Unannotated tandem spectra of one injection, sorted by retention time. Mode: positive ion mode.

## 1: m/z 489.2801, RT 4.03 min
255.173/9.1
287.036/8.8
357.269/7.6
359.268/12.1
401.174/15.5
429.208/19.3
431.206/13.7
445.180/13.0
453.253/12.2
454.322/14.4
471.245/100.0
472.228/60.4
478.302/6.7
480.848/66.4

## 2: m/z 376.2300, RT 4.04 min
97.108/13.2
99.076/40.0
113.133/12.1
123.058/8.6
141.133/5.5
157.040/55.9
169.119/8.7
171.004/6.5
299.174/6.2
300.981/5.4
341.107/46.6
357.343/6.4
358.392/33.2
359.146/100.0

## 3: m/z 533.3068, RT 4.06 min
401.309/13.1
403.222/24.8
435.124/13.4
445.235/20.1
457.316/13.5
459.207/12.5
473.245/32.5
475.243/18.0
489.278/12.3
497.320/12.6
498.368/27.8
515.255/100.0
516.217/54.9
524.807/69.5

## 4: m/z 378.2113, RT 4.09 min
95.124/13.8
99.044/51.2
111.136/20.2
113.054/47.6
115.098/40.6
123.120/30.2
141.154/28.4
155.133/15.2
157.066/44.1
171.182/16.5
248.224/35.1
343.302/18.3
360.194/75.1
361.233/100.0

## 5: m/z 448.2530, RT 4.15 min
97.055/12.7
99.033/15.3
113.034/13.5
115.018/18.5
123.099/11.2
141.152/11.1
157.049/14.8
169.027/27.4
318.280/31.5
397.253/10.6
413.249/28.4
430.281/32.5
431.182/100.0
448.256/36.2

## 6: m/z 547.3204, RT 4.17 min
345.206/10.5
405.317/9.0
417.155/39.5
447.288/11.3
449.014/14.1
459.272/17.2
473.360/12.9
487.240/19.8
489.293/12.1
503.381/12.6
512.266/25.8
528.674/26.3
529.444/100.0
530.297/56.7

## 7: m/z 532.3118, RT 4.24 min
343.244/16.4
403.318/21.6
445.286/15.3
459.358/13.1
473.222/38.3
475.259/27.3
497.317/19.4
498.328/45.6
514.693/19.5
515.402/100.0
516.287/64.8
524.247/15.9
524.962/90.6
527.653/13.5

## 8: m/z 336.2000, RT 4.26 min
97.128/12.5
111.152/11.4
115.089/17.5
123.129/13.9
164.213/10.3
206.207/9.8
248.165/8.4
276.145/9.9
278.224/9.5
290.238/12.0
300.268/16.4
301.140/9.4
318.232/100.0
319.169/51.7

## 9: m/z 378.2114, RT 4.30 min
95.104/19.6
97.130/44.9
99.096/70.8
101.134/25.6
111.134/30.6
113.131/52.3
115.088/47.2
123.091/23.1
141.158/17.2
157.049/53.1
248.133/48.2
343.208/22.6
360.173/100.0
361.210/68.9

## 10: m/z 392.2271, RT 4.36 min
99.049/24.9
101.065/10.1
111.114/10.5
113.121/26.5
123.143/11.6
125.121/9.9
157.152/17.4
280.244/12.0
329.301/10.8
332.246/11.3
341.209/10.1
357.228/40.3
374.248/75.8
375.242/100.0

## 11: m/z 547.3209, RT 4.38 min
343.207/10.3
359.279/11.4
417.267/43.7
459.362/21.2
485.369/12.3
487.323/29.2
489.255/27.3
501.319/13.3
503.360/18.6
511.454/11.8
512.399/28.7
528.682/36.8
529.456/100.0
530.320/76.4

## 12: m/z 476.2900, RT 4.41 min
111.128/4.4
113.124/7.4
123.133/7.9
157.091/8.0
181.192/4.2
346.229/12.0
399.170/8.6
441.259/21.0
457.377/6.1
458.425/17.9
459.283/100.0

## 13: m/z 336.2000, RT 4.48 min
97.109/7.6
99.103/6.7
101.107/6.2
115.084/10.1
123.007/10.0
222.130/7.6
248.233/9.8
276.115/9.1
278.102/8.3
290.305/11.2
300.349/13.3
301.183/14.6
318.208/100.0
319.266/40.1

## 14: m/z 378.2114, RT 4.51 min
99.033/53.3
101.130/38.0
111.108/36.4
113.059/42.8
115.097/57.8
123.131/43.7
141.111/29.9
157.060/41.0
231.194/20.8
248.242/44.4
318.263/24.6
343.200/22.5
360.266/100.0
361.209/68.0

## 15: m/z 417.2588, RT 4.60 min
97.057/6.4
99.090/11.9
111.137/4.8
113.113/9.3
123.069/6.1
139.146/5.2
141.087/6.5
157.098/9.1
341.191/11.5
358.362/5.9
373.314/6.5
383.222/25.2
400.458/20.9
401.253/100.0

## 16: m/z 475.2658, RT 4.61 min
111.092/4.5
113.096/8.0
123.061/9.3
157.104/7.9
215.228/4.3
346.311/9.5
399.153/8.4
401.247/4.2
416.313/5.4
425.322/4.3
441.291/18.6
457.453/8.9
458.490/19.2
459.283/100.0

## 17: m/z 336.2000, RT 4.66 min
97.059/13.3
98.953/7.1
101.042/11.0
115.117/7.3
123.150/10.6
130.982/9.3
222.167/9.3
248.259/8.0
276.250/18.3
278.334/12.7
290.156/8.1
300.261/11.2
318.164/100.0
319.144/32.6

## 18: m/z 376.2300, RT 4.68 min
97.019/17.0
99.072/42.1
109.077/9.1
111.113/7.4
113.090/10.7
115.117/6.4
123.087/7.6
157.046/54.0
169.081/10.5
171.032/5.8
299.236/8.8
313.265/7.0
341.168/35.4
359.177/100.0

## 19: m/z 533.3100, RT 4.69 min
343.181/9.5
403.364/28.1
435.250/9.5
445.324/19.7
456.311/9.4
457.436/9.4
473.165/23.6
475.307/16.4
489.381/11.3
497.353/11.4
498.326/23.0
515.322/100.0
516.279/45.3
524.822/60.4

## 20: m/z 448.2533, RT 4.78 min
97.097/13.3
99.022/17.5
111.072/10.4
113.035/15.6
115.094/19.0
123.093/16.7
141.179/12.2
157.104/16.4
169.093/29.9
318.139/42.6
371.250/11.8
413.297/28.6
430.428/44.6
431.227/100.0

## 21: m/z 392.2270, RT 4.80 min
99.017/28.9
101.064/10.7
113.036/30.0
115.083/9.7
123.039/12.9
157.136/27.6
171.039/9.1
262.077/10.0
332.182/8.7
356.094/9.3
357.211/29.9
373.448/15.0
374.304/66.7
375.218/100.0

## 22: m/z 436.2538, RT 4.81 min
97.128/25.6
99.042/48.7
101.131/21.1
113.064/23.5
115.050/21.1
123.013/24.3
141.172/18.2
157.053/40.4
376.295/28.3
377.235/20.9
401.226/34.5
417.388/41.0
418.308/100.0
419.220/69.8

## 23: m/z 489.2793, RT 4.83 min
123.139/8.5
299.157/7.6
359.290/10.1
377.124/7.6
389.232/7.8
401.262/8.7
429.240/19.5
431.395/16.6
443.269/12.8
453.390/13.4
454.343/19.2
471.246/100.0
472.261/58.3
480.841/58.5

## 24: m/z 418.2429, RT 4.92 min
91.100/44.8
95.965/44.7
97.064/89.1
99.044/82.3
109.100/55.3
113.060/96.3
123.081/67.1
123.116/100.0
125.096/66.0
163.109/51.8
226.158/56.6
375.279/47.0
401.221/46.1
401.305/64.3

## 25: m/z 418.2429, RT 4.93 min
123.153/7.6
275.203/8.3
303.135/7.1
321.186/7.4
342.291/7.5
347.259/7.8
359.203/26.2
361.262/11.8
373.305/9.6
375.338/8.4
383.389/14.3
384.347/10.6
401.275/100.0
402.187/46.4

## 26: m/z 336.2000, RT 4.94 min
97.120/8.4
115.158/5.1
123.138/6.4
164.137/5.9
218.244/4.7
222.163/7.7
248.006/8.3
274.229/5.1
276.200/7.0
278.094/7.4
300.264/6.4
318.200/68.5
319.202/29.7
336.204/100.0

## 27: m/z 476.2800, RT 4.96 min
99.064/5.4
111.032/6.2
113.055/8.9
123.160/10.2
157.100/8.1
329.118/5.4
346.294/10.9
399.248/6.9
401.079/5.4
420.331/5.5
441.231/17.9
457.396/7.2
458.458/20.6
459.285/100.0

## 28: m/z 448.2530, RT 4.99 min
97.126/13.2
109.059/12.0
113.040/14.0
115.062/19.0
123.119/11.4
141.081/14.0
157.155/15.3
169.117/26.3
318.263/34.5
371.219/11.5
403.318/9.8
413.247/26.2
430.386/37.1
431.248/100.0

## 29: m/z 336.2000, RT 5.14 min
101.128/6.6
111.049/7.2
115.128/10.1
123.113/6.7
131.043/7.6
204.071/5.9
218.169/6.3
222.054/11.6
248.198/11.4
276.200/9.9
300.287/7.3
301.152/8.5
318.180/100.0
319.185/28.1

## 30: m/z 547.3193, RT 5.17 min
355.207/7.1
417.210/20.4
447.181/9.5
459.251/11.1
471.326/8.9
485.374/7.5
487.151/22.6
489.315/12.0
503.408/16.0
511.319/13.9
512.294/15.8
529.216/100.0
530.260/54.7
538.507/7.6

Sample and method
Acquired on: LTQ Velos ETD
Method: LC-MS/MS lipidomics, positive mode
Run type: blank
Project: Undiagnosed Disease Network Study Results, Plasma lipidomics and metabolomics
